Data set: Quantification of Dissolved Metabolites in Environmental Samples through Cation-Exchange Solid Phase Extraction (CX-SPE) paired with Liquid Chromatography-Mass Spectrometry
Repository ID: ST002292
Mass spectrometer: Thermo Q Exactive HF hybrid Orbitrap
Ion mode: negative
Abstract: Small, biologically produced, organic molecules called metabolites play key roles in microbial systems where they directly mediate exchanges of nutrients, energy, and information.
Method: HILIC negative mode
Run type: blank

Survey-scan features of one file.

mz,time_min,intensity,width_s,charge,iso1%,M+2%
262.073,2.24,4.6e4,7,-,-,-
144.045,2.24,4.6e4,6,-,-,-
210.113,2.24,4.2e4,9,-,-,-
243.034,2.24,4.1e4,10,-,-,-
164.071,2.26,3.5e5,4,-,-,-
206.082,2.26,3.4e5,5,-,-,-
131.071,2.26,3.3e5,4,-,-,-
220.062,2.26,2.8e5,7,-,-,-
123.044,2.26,2.8e5,5,-,-,-
137.035,2.26,2.5e5,5,-,-,-
127.039,2.26,2.4e5,5,-,-,-
197.024,2.26,2.4e5,5,-,-,-
113.023,2.26,2.1e5,4,-,-,-
195.506,2.26,2.0e5,7,-,-,-
179.071,2.26,1.8e5,8,-,-,-
244.098,2.26,1.8e5,6,-,-,-
174.056,2.26,1.5e5,5,-,-,-
125.060,2.26,1.5e5,5,-,-,-
136.040,2.26,1.5e5,7,-,-,-
113.060,2.26,1.3e5,15,-,-,-
181.050,2.26,1.2e5,4,-,-,-
264.089,2.26,1.2e5,7,-,-,-
97.065,2.26,1.1e5,6,-,-,-
167.071,2.26,1.1e5,5,-,-,-
160.076,2.26,1.1e5,11,-,-,-
215.093,2.26,1.0e5,7,-,-,-
234.077,2.26,1.0e5,23,-,-,-
233.104,2.26,1.0e5,4,-,-,-
83.049,2.26,1.0e5,5,-,-,-
189.113,2.26,1.0e5,3,-,-,-
169.050,2.26,1.0e5,6,-,-,-
208.020,2.26,9.9e4,4,-,-,-
147.056,2.26,9.4e4,6,-,-,-
204.018,2.26,9.1e4,4,-,-,-
99.044,2.26,8.8e4,7,-,-,-
111.044,2.26,8.5e4,6,-,-,-
148.076,2.26,8.5e4,6,-,-,-
217.060,2.26,8.4e4,4,-,-,-
220.098,2.26,8.1e4,23,-,-,-
141.019,2.26,7.8e4,9,-,-,-
197.082,2.26,7.7e4,14,-,-,-
79.029,2.26,7.5e4,36,-,-,-
236.057,2.26,7.4e4,5,-,-,-
158.082,2.26,7.2e4,6,-,-,-
218.082,2.26,6.6e4,6,-,-,-
182.082,2.26,6.5e4,11,-,-,-
180.030,2.26,6.4e4,5,-,-,-
184.098,2.26,6.3e4,6,-,-,-
180.052,2.26,6.2e4,5,-,-,-
243.088,2.26,6.1e4,18,-,-,-
214.109,2.26,6.1e4,6,-,-,-
110.060,2.26,6.1e4,4,-,-,-
153.055,2.26,5.9e4,6,-,-,-
303.125,2.26,5.9e4,7,-,-,-
196.098,2.26,5.0e4,11,-,-,-
116.071,2.26,4.9e4,8,-,-,-
180.066,2.26,4.7e4,11,-,-,-
163.076,2.26,4.4e4,9,-,-,-
226.109,2.27,3.5e5,5,-,-,-
187.097,2.27,3.3e5,5,-,-,-
392.110,2.27,3.2e5,5,-,-,-
361.224,2.27,3.1e5,5,-,-,-
170.004,2.27,2.9e5,5,-,-,-
437.108,2.27,2.8e5,5,-,-,-
198.078,2.27,2.8e5,6,-,-,-
150.056,2.27,2.7e5,5,-,-,-
213.015,2.27,2.6e5,13,-,-,-
241.145,2.27,2.6e5,5,-,-,-
119.024,2.27,1.7e5,8,-,-,-
312.172,2.27,1.7e5,6,-,-,-
184.062,2.27,1.6e5,6,-,-,-
170.082,2.27,1.6e5,5,-,-,-
178.050,2.27,1.6e5,5,-,-,-
201.077,2.27,1.5e5,6,-,-,-
215.526,2.27,1.5e5,4,-,-,-
185.045,2.27,1.4e5,7,-,-,-
153.981,2.27,1.3e5,10,-,-,-
203.093,2.27,1.3e5,6,-,-,-
172.040,2.27,1.2e5,4,-,-,-
141.055,2.27,1.1e5,5,-,-,-
107.037,2.27,1.1e5,8,-,-,-
199.074,2.27,1.1e5,8,-,-,-
208.062,2.27,1.1e5,5,-,-,-
254.014,2.27,1.0e5,4,-,-,-
226.073,2.27,7.9e4,6,-,-,-
243.100,2.27,7.9e4,9,-,-,-
164.046,2.27,7.7e4,28,-,-,-
230.140,2.27,7.4e4,4,-,-,-
169.123,2.27,7.2e4,5,-,-,-
217.108,2.27,7.2e4,6,-,-,-
151.051,2.27,7.1e4,28,-,-,-
202.020,2.27,7.0e4,6,-,-,-
205.025,2.27,6.5e4,5,-,-,-
126.055,2.27,6.3e4,7,-,-,-
240.089,2.27,6.2e4,20,-,-,-
211.098,2.27,6.2e4,6,-,-,-
191.058,2.27,6.0e4,20,-,-,-
242.104,2.27,5.5e4,7,-,-,-
239.068,2.27,5.2e4,11,-,-,-
289.145,2.27,5.1e4,4,-,-,-
